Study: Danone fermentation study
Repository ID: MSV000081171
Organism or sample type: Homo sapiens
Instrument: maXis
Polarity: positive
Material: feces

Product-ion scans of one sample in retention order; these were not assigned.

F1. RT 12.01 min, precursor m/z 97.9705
Mass  Abundance
96.0109  100
87.0040  43
86.0065  26

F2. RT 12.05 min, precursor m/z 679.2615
Mass  Abundance
365.1358  100
337.1062  34
442.8335  13
366.1377  12
594.1167  11
576.7216  10
129.0585  9
433.8340  9
390.9301  9
624.0885  9
419.9004  8
615.0525  8
115.0499  8
415.7850  8
338.1134  8
547.8828  8
558.8071  8
643.9282  8
269.9959  7
554.5952  7
636.6482  7
368.0503  7

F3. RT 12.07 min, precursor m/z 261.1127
Mass  Abundance
261.1110  100
236.9185  13
129.0544  8
226.8752  7
172.9894  6
238.9301  5
160.9859  5
213.9818  5
243.8665  5
195.9656  4

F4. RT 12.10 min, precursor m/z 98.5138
Mass  Abundance
96.0093  100
87.0050  30

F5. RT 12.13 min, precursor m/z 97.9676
Mass  Abundance
96.0121  100
87.0027  90

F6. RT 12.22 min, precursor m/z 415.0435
Mass  Abundance
149.0609  100
238.9952  27
241.8820  9
314.8732  9
366.8474  9
275.8651  9
105.0345  8
163.0763  8
283.0344  8
412.8762  8
164.9948  7
194.9715  7
212.9849  7
257.0028  7
299.7831  7
390.8207  7
119.0924  7
284.0315  7
336.9839  7
303.0963  6
106.0368  6
355.8601  6

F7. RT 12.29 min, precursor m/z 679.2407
Mass  Abundance
365.1392  100
337.1002  45
366.1418  40
105.0378  8
517.5585  8
584.4598  7
548.8771  7
284.0373  7
364.8481  7
478.2356  7
340.8675  6
558.7899  6
660.8196  6
163.0754  6
472.2630  6
533.2078  6
373.8500  5
233.0810  5
496.2680  5
646.8292  5
668.0097  5
576.7233  5

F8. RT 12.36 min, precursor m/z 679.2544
Mass  Abundance
365.1325  100
366.1392  31
337.1012  29
365.0881  9
152.8709  8
227.1360  6
362.7762  6
561.7606  6
640.1953  6
640.9680  6
337.0397  6
533.2507  5
488.9471  5
149.0635  5
603.5789  5
617.0121  4
172.8805  4
361.7628  4
405.0116  4
564.3446  4
243.0983  4
338.1027  4

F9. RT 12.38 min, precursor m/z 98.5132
Mass  Abundance
96.0086  100
87.0027  44

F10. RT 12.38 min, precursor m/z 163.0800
Mass  Abundance
105.0315  100
134.9717  24
139.9850  22
77.0385  21
117.9809  17
123.0465  16

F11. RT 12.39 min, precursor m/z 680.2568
Mass  Abundance
365.1369  100
337.1091  42
366.1389  35
367.1387  9
163.0734  9
621.1038  8
338.1133  7
415.8721  7
126.9903  7
367.0324  6
632.6810  6
404.8223  6
365.9640  6
467.0216  6
592.8714  5
340.1061  5
359.0152  5
534.7540  5
241.0040  5
488.3796  5
600.8713  5
399.2330  4

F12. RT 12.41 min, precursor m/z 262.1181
Mass  Abundance
262.1151  100
143.1088  95
142.0970  60
175.9795  52
79.0587  47
98.9832  44
136.9299  40
229.0769  39
169.0135  34
217.1047  34
251.0560  32
260.0013  31
227.1587  29
170.9245  27

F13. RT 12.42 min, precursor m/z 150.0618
Mass  Abundance
105.0328  100
150.0633  62
128.9254  7
140.9512  6
104.0102  6
126.9695  5

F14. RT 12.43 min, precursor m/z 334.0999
Mass  Abundance
149.0594  100
150.0647  14
105.0301  3
151.0651  2
136.8352  2
151.8270  2

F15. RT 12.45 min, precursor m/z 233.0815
Mass  Abundance
233.0796  100
209.0665  12
211.9361  5
215.0289  4
197.0088  4
211.8782  3
105.0260  3
210.0446  3
150.0311  3
211.0573  3
106.0387  3
155.0803  2
178.0155  2
176.9790  2
179.0043  2
186.0020  2
152.9069  2
158.9284  2
204.0170  2
192.0633  2
215.9261  2
182.0043  2

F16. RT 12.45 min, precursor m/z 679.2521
Mass  Abundance
365.1342  100
337.1040  37
149.0574  14
366.1497  10
365.0833  8
367.1408  7
448.9362  7
211.0932  6
498.8918  6
226.9490  5
311.7934  5
494.4061  5
211.1328  5
452.0302  5
612.7141  5
630.7134  5
161.1301  5
215.0302  5
348.8432  5
469.3198  5
490.7300  5
645.9017  5

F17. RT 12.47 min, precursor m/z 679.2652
Mass  Abundance
365.1389  100
337.1039  38
366.1430  29
338.1069  13
367.1441  7
295.3419  7
365.0751  5
314.8799  5
566.1384  5
302.3106  5
330.9719  5
471.6998  5
611.1550  5
568.6555  5
366.0970  4
518.9020  4
311.0124  4
489.5481  4
524.6799  4
560.8609  4
209.0220  4
317.1219  4

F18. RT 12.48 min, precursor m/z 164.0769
Mass  Abundance
105.0331  100
164.0788  60
106.0364  39
125.0752  39
131.9713  30
141.0270  27
160.9778  25
142.9658  24
151.0239  23

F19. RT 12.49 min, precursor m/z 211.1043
Mass  Abundance
149.0599  100
105.0342  51
150.0625  13
188.9291  10
188.8945  9
196.9993  6
189.0322  6
131.0794  6
101.9821  5
207.0551  5
97.9678  5
176.9763  5
109.0619  4
95.0489  4
131.9310  4
193.9263  4
142.9683  4
170.9029  4
169.1139  3
173.1344  3

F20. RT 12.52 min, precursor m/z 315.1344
Mass  Abundance
149.0597  100
105.0325  14
150.0648  12

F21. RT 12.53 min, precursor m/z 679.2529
Mass  Abundance
365.1349  100
337.1006  36
366.1388  19
149.0638  7
366.0711  6
338.1079  6
366.1037  6
602.5326  5
620.1277  5
161.8674  5
577.9205  5
632.7880  5
380.2081  5
539.9767  4
487.1857  4
443.2342  4
404.8154  3
602.7665  3
236.9396  3
576.9321  3
300.8293  3
417.0858  3

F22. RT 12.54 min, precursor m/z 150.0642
Mass  Abundance
150.0619  100
105.0349  93
88.0140  14
106.0347  11
126.9863  11
131.9994  8
89.9404  8
131.9292  6

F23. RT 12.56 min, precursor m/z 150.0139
Mass  Abundance
105.0324  100
150.0129  67
128.9483  18
86.9907  16
131.0505  16
144.9866  15
131.9357  14
77.0393  12
107.0773  12
122.0207  11
128.0182  10
106.0379  9

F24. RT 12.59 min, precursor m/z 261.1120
Mass  Abundance
261.1088  100
249.0724  9
197.0159  8
191.0967  6
195.9664  6
127.0787  5
105.0298  5

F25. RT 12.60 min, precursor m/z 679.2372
Mass  Abundance
365.1355  100
337.1044  56
366.1385  27
338.1072  19
367.1449  16
83.0199  8
614.0139  7
619.8770  7
261.1087  6
474.7612  6
384.9897  6
510.9050  6
399.0798  5
401.8978  5
467.0241  5
589.4246  5
632.2882  5
346.9216  5
398.1194  5
586.6234  5
645.5320  5
113.0343  5

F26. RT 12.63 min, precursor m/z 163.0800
Mass  Abundance
105.0335  100
127.0331  18
77.0373  12
139.9544  12
161.0660  12
137.9902  12
151.0610  11
145.9516  10
139.9864  10
98.9849  8
118.9985  8

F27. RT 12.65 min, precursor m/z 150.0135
Mass  Abundance
105.0331  100
150.0154  99
122.0184  49
106.0344  17
136.1566  16
126.9756  15
145.0116  15

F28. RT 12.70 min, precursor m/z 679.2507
Mass  Abundance
365.1369  100
337.1040  83
366.1414  44
338.1234  10
558.9015  7
366.0449  6
545.5248  6
337.0302  5
163.0767  5
223.0630  5
396.7708  5
149.0591  4
502.8452  4
486.0750  4
585.7922  4
215.0204  3
365.0942  3
474.9781  3
653.4764  3

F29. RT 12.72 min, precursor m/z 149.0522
Mass  Abundance
105.0337  100
106.0366  16
77.0385  9
122.0275  9
144.9808  7
93.0302  6
104.0114  6

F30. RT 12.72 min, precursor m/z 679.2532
Mass  Abundance
365.1360  100
337.1053  54
366.1379  40
338.1021  17
654.5892  8
532.7234  5
563.9467  5
414.9995  4
428.9268  4
285.0657  4
313.9658  4
453.9341  4
457.1787  4
242.9921  4
370.8399  4
629.8668  4
367.1490  4
579.7134  3
603.0579  3
400.9833  3
404.7558  3
412.7424  3

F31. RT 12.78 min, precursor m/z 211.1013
Mass  Abundance
149.0599  100
105.0325  52
150.0605  16
125.0603  4
133.0312  4
93.0645  4
169.0483  4
175.0954  4
193.1350  3
162.0083  3
170.9117  3
198.0135  3
187.0230  3

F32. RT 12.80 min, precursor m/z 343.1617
Mass  Abundance
163.0753  100
105.0345  15
149.0586  12
106.0355  5
164.0804  5
341.1920  3
331.3653  3
310.3685  3
296.0971  3
247.9063  3
273.9687  3
307.3775  3
163.0470  2
282.0698  2
199.0617  2
253.9581  2
306.0231  2

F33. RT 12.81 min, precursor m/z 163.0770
Mass  Abundance
163.0774  100
105.0325  33
123.0450  6
152.0250  6

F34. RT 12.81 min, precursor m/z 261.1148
Mass  Abundance
166.9786  100
240.1263  84
250.0900  84
185.1393  68
221.1501  55

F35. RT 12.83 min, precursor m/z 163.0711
Mass  Abundance
163.0742  100
105.0359  20
106.0385  15
139.9845  10
131.9769  10
137.0568  8
116.9451  6
128.9542  6
145.0491  5
77.0364  5

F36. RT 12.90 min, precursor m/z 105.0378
Mass  Abundance
95.0484  100

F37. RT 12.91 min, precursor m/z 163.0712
Mass  Abundance
105.0335  100
106.0362  33
90.9371  17
139.9832  16
145.0152  11

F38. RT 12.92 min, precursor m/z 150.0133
Mass  Abundance
105.0325  100
99.0032  22
107.0161  16
128.0196  14
132.0025  12
106.0386  11
122.0221  10
140.9408  9

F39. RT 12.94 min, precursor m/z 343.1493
Mass  Abundance
163.0752  100
105.0347  24
164.0785  16
137.0961  3
149.0560  3
195.9715  3
256.8867  2
191.0195  2
182.9302  2

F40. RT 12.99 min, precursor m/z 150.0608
Mass  Abundance
105.0333  100
150.0627  63
126.9677  13
132.0026  12
88.0156  12
115.0234  9
135.1027  8
77.0363  8
105.1076  7

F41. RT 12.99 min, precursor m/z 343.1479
Mass  Abundance
163.0757  100
105.0346  39
164.0786  12
302.9195  4
269.1324  4
296.0276  4
312.8665  4
340.9307  3
136.9329  3
289.0570  3
228.9083  3
295.0209  3
272.8746  2
341.2426  2

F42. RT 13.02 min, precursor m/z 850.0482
Mass  Abundance
807.9944  100
850.0486  33
808.9894  24
149.0586  15
789.6660  14
577.0135  13
709.8679  13
433.9487  11
337.1166  11
700.6176  10
818.0253  10
175.9922  9
399.7575  9
726.4094  9
731.8392  9
582.3926  8
675.9998  8
226.0152  8
266.9206  8
451.9456  8
807.8660  8
246.9262  8
